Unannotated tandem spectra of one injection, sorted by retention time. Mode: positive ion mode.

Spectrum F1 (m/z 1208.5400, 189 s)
70.065 3
86.097 5
126.022 26
159.118 3
199.148 3
208.063 13
209.133 13
213.164 5
227.144 12
227.179 3
241.195 3
294.828 3
295.206 4
319.241 22
331.989 3
337.253 51
338.254 11
360.026 3
446.035 3
462.268 100
463.269 20
480.277 27
481.283 3
498.289 21
499.291 5
516.299 5
598.629 3

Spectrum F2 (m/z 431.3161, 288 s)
67.055 17
69.070 14
81.070 27
83.086 12
85.065 38
95.085 26
107.086 26
109.101 23
113.060 40
119.086 62
121.101 21
133.065 87
133.101 12
135.081 27
135.117 14
143.086 14
143.107 12
145.101 12
147.117 18
159.117 20
161.133 13
171.117 13
173.133 16
213.164 14
215.180 15
245.138 11
253.195 62
254.199 13
271.205 100
272.208 17
377.285 12
395.295 28
396.299 13
413.306 55
414.311 22
431.322 50

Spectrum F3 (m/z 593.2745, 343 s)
67.055 3
69.070 2
81.070 4
95.086 5
107.086 2
109.101 2
159.118 3
277.216 2
297.193 2
309.326 27
310.309 100
311.313 18
327.337 23
328.339 2
459.217 3
530.926 2
533.256 16
534.257 4
593.276 46

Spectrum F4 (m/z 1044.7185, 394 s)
73.047 12
75.027 7
77.042 8
91.058 61
91.927 12
92.982 7
105.073 15
129.980 7
133.104 19
147.120 72
170.222 8
197.012 14
214.986 17
229.002 53
240.983 9
254.965 9
267.090 10
283.334 9
325.078 13
433.299 100
511.135 9
860.636 9

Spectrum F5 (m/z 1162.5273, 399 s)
52.002 5
61.011 6
73.047 35
75.026 11
91.057 100
93.036 16
105.073 9
167.057 23
218.744 8
223.064 12
225.043 34
227.022 31
283.030 12
285.009 35
285.042 7
299.061 35
315.002 7
329.321 10
355.070 71
356.069 7
359.028 58
360.028 11
371.102 11
375.838 8
429.089 12
461.325 10
537.327 8
593.336 11
1083.824 9

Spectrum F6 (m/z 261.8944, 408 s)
81.034 4
107.060 3
128.985 9
136.087 5
152.985 14
154.980 9
156.979 3
170.995 21
172.990 12
176.001 41
177.996 25
194.011 100
195.014 14
196.006 66
201.077 4
202.985 3
216.980 3
217.029 3
219.022 3
219.991 3
238.001 32
239.007 3
239.997 23

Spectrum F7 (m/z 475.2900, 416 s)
57.070 24
57.073 3
91.925 5
251.047 85
252.050 7
270.826 5
307.108 61
308.112 8
363.172 100
364.175 17
419.235 10

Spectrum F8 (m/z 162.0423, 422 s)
109.010 11
110.005 100
111.003 4
112.125 3
114.956 3
114.980 45
115.964 5
116.070 5
116.971 4
118.014 3
119.010 66
119.061 17
120.047 4
120.056 11
121.016 63
121.076 6
122.071 48
122.083 14
123.079 6
132.968 4
132.991 63
133.975 5
134.071 7
134.986 7
135.092 5
136.087 5
139.027 61
140.082 23
146.072 3
151.986 3
157.986 28
158.969 4
158.987 3
162.043 62

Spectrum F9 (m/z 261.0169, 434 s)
58.066 4
73.881 4
88.010 4
90.976 6
107.060 4
128.985 5
152.000 5
152.985 7
170.995 23
176.000 35
194.011 100
195.014 7
201.075 4
202.098 8
219.990 7
232.872 5
238.001 32

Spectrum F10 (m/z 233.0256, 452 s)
62.982 4
73.029 5
80.948 4
83.061 24
87.977 60
104.008 100
105.004 19
105.011 3
107.060 7
130.025 2
147.014 31
148.009 2
148.087 11
150.066 45
151.070 5
167.962 5
174.102 4
188.092 4
190.096 8
191.092 10
191.130 4

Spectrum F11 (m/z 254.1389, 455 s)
64.978 4
82.065 2
100.983 1
118.972 2
172.087 3
184.889 12
194.054 3
195.012 3
212.040 3
213.114 2
230.129 2
254.140 100

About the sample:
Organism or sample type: Mus musculus
Mass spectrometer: Q Exactive
Preparation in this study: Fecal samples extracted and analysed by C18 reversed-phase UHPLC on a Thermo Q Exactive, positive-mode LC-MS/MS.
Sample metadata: treatment: sleep disruption; medium: regular chow diet; strain: C57BL/6N; latitude and longitude as deposited: 42.06 N, 87.67 W; material: feces; method: C18 RP UHPLC, Q Exactive, positive mode; time: day 4 of sleep disruption
Title: ONR MouseStudy
MassIVE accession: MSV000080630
